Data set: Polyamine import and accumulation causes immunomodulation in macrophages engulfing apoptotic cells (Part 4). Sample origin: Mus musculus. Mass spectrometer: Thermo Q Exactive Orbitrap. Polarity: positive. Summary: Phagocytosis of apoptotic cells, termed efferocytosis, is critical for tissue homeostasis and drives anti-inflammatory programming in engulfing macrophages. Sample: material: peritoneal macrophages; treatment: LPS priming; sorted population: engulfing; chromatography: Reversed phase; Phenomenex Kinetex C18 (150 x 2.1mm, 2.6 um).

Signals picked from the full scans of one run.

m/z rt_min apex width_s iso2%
217.154 0.03 4.8e4 4 -
113.968 0.05 5.3e4 2 -
175.090 0.05 4.7e4 2 -
140.070 0.05 6.8e4 4 -
117.935 0.05 4.4e4 2 -
145.086 0.06 7.0e4 8 -
184.989 0.06 4.7e4 5 -
75.064 0.06 4.7e4 2 -
209.153 0.06 5.7e4 6 -
159.076 0.06 5.2e4 5 -
142.061 0.06 4.7e4 2 -
153.077 0.09 4.8e4 3 -
140.070 0.10 6.9e4 3 -
224.988 0.10 6.0e4 14 -
119.037 0.10 5.7e4 3 -
123.067 0.10 5.0e4 2 -
201.972 0.10 4.7e4 6 -
178.122 0.11 7.4e4 32 -
139.123 0.11 5.3e4 9 -
199.000 0.11 4.9e4 2 -
380.930 0.11 4.6e4 2 -
100.087 0.11 4.3e4 3 -
113.035 0.11 5.9e4 4 -
396.902 0.12 4.9e4 4 -
182.977 0.13 1.3e5 7 -
140.021 0.13 5.3e4 5 -
89.507 0.14 1.5e6 7 -
157.988 0.14 6.1e4 2 -
113.007 0.14 5.9e4 8 -
339.903 0.14 5.6e4 5 -
355.875 0.14 5.1e4 3 -
277.933 0.14 7.5e4 11 -
113.968 0.14 7.4e4 3 -
82.023 0.14 5.2e4 7 -
153.138 0.14 4.9e4 3 -
141.964 0.14 4.8e4 3 -
129.054 0.14 4.5e4 1 -
116.524 0.15 7.3e4 8 -
141.102 0.15 6.5e4 4 -
136.062 0.15 5.8e4 26 -
91.025 0.15 5.3e4 2 -
225.131 0.15 5.7e4 7 -
156.065 0.15 5.5e4 7 -
170.081 0.15 4.9e4 5 -
75.064 0.15 4.8e4 2 -
81.521 0.16 7.8e5 3 -
103.032 0.16 7.1e4 12 -
137.082 0.16 5.9e4 6 -
115.123 0.16 5.6e4 4 -
267.901 0.16 4.9e4 3 -
294.862 0.16 5.3e4 5 -
129.958 0.16 4.8e4 3 -
234.005 0.16 4.7e4 2 -
182.977 0.17 1.4e5 13 -
104.046 0.17 4.4e4 4 -
110.016 0.18 1.2e5 8 -
90.009 0.18 9.4e4 7 -
140.070 0.18 7.6e4 3 -
209.153 0.18 7.0e4 10 -
136.112 0.18 6.3e4 21 -
154.097 0.18 5.9e4 4 -
109.065 0.18 4.8e4 4 -
142.967 0.18 4.6e4 5 -
380.929 0.18 4.2e4 2 -
186.112 0.18 5.6e4 20 -
145.954 0.18 5.4e4 9 -
154.086 0.18 5.3e4 7 -
113.968 0.19 6.7e4 5 -
174.976 0.19 5.8e4 7 -
85.060 0.19 5.6e4 4 -
142.061 0.19 5.5e4 12 -
128.046 0.20 5.7e4 2 -
187.132 0.20 5.2e4 3 -
213.112 0.20 5.1e4 3 -
153.138 0.20 5.0e4 2 -
140.070 0.20 6.4e4 6 -
89.507 0.21 1.4e6 15 -
111.024 0.21 7.4e4 9 -
195.138 0.21 6.8e4 25 -
153.077 0.21 6.2e4 3 -
130.123 0.21 5.9e4 6 -
197.117 0.21 5.4e4 15 -
160.964 0.21 5.4e4 6 -
113.035 0.21 5.8e4 3 -
227.164 0.21 5.0e4 6 -
137.082 0.22 6.9e4 5 -
142.050 0.22 4.7e4 2 -
113.968 0.23 6.1e4 2 -
141.102 0.23 5.7e4 3 -
175.108 0.23 5.3e4 5 -
331.915 0.23 4.6e4 2 -
115.123 0.24 5.0e4 2 -
225.131 0.24 4.0e4 4 -
97.065 0.24 4.9e4 2 -
145.954 0.25 5.0e4 3 -
160.964 0.25 4.5e4 2 -
217.154 0.25 6.1e4 12 -
157.988 0.25 5.3e4 7 -
285.893 0.25 5.3e4 4 -
82.023 0.25 5.0e4 2 -
